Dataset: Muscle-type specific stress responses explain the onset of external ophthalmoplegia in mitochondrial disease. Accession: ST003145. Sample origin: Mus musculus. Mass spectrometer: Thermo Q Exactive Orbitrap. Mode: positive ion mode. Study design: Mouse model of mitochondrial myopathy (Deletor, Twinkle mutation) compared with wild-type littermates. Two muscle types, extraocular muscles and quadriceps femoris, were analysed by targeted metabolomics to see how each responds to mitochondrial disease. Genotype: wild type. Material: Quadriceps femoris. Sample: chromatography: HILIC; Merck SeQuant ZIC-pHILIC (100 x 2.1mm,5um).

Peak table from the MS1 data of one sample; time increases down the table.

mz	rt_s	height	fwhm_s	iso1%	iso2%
148.097	360	2.4e5	19	-	-
242.984	360	2.3e5	6	-	-
126.055	360	2.3e5	17	-	-
159.113	360	2.2e5	15	-	-
201.052	360	2.1e5	24	-	-
274.081	360	1.7e5	8	-	-
299.171	360	1.6e5	12	-	-
174.113	360	1.5e5	10	-	-
85.028	361	6.0e5	10	-	-
348.975	361	5.3e5	10	-	-
372.186	361	4.0e5	7	-	-
308.956	361	3.2e5	14	-	-
370.956	361	2.2e5	10	-	-
296.063	361	1.7e5	13	-	-
137.042	362	2.6e6	7	-	-
264.992	362	5.7e5	10	-	-
229.064	362	5.2e5	17	-	-
137.090	362	5.1e5	14	-	-
137.035	362	4.3e5	14	-	-
364.136	362	3.7e5	9	-	-
232.129	362	2.4e5	10	-	-
168.066	362	1.9e5	20	-	-
182.007	362	1.8e5	14	-	-
157.142	362	1.4e5	20	-	-
137.051	363	2.4e6	12	-	-
200.054	363	1.6e6	17	-	-
137.039	363	1.5e6	10	-	-
265.130	363	1.3e6	9	14	-
112.051	363	1.2e6	8	-	-
317.048	363	7.7e5	10	-	-
137.055	363	6.2e5	14	-	-
339.030	363	5.4e5	10	-	-
172.133	363	4.9e5	9	-	-
178.072	363	4.8e5	12	-	-
222.036	363	3.5e5	17	-	-
213.123	363	3.3e5	14	-	-
274.140	363	3.0e5	8	-	-
310.176	363	2.9e5	48	-	-
239.050	363	2.4e5	17	-	-
112.087	363	2.4e5	22	-	-
